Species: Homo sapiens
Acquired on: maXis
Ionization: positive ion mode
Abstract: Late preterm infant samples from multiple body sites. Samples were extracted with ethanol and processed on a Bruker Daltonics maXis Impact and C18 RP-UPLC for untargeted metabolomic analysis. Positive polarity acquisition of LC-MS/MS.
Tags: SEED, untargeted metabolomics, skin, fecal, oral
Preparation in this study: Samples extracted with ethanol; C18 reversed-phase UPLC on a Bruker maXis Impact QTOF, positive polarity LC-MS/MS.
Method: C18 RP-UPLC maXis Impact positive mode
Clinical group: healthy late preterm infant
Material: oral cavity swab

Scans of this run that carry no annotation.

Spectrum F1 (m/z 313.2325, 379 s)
strong (>30%): 313.232 149.058 105.032
medium (5-30%): 293.208 150.062
weak (<5%): 249.063

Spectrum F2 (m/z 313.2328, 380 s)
strong (>30%): 149.058 105.033
medium (5-30%): 313.232 150.062

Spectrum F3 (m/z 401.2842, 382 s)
strong (>30%): 401.285
medium (5-30%): 345.141
weak (<5%): 399.294 399.184 346.146 327.157 289.077 271.070 215.019 197.008 179.001 149.057 133.967 105.032

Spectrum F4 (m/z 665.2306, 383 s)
strong (>30%): 351.118 337.102
medium (5-30%): 352.121 338.105

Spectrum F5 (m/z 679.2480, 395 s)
strong (>30%): 365.133 337.102
medium (5-30%): 366.137 353.198 338.105
weak (<5%): 337.197 335.186

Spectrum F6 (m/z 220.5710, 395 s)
strong (>30%): 215.020 197.010 168.993 150.982 105.034
medium (5-30%): 216.023 212.982 209.021 198.014 179.001 170.992 160.988 151.984 148.987 132.975 106.036 95.048 77.037
weak (<5%): 200.987 182.972 169.996 164.958

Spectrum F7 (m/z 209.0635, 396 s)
strong (>30%): 197.010 178.999 105.033
medium (5-30%): 160.990 149.058 116.998 95.049 77.040
weak (<5%): 106.040

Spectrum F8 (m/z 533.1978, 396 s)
strong (>30%): 504.137 503.134 362.125 163.074 105.033
medium (5-30%): 521.144 505.138 399.108 363.128 215.021 197.010 164.077 106.036
weak (<5%): 359.076 179.000

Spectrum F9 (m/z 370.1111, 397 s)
strong (>30%): 163.074 105.033
medium (5-30%): 253.013 212.983 209.024 150.983 106.036
weak (<5%): 164.077 95.049

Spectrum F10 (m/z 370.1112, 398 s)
strong (>30%): 163.072 105.034
medium (5-30%): 253.011 215.023 197.012

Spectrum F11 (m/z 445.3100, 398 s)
strong (>30%): 445.310
medium (5-30%): 419.170 253.013 215.021 163.074 149.059 105.034

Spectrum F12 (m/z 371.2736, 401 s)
strong (>30%): 371.274
medium (5-30%): 215.020 163.075 105.032
weak (<5%): 369.290 183.136 147.119 121.099
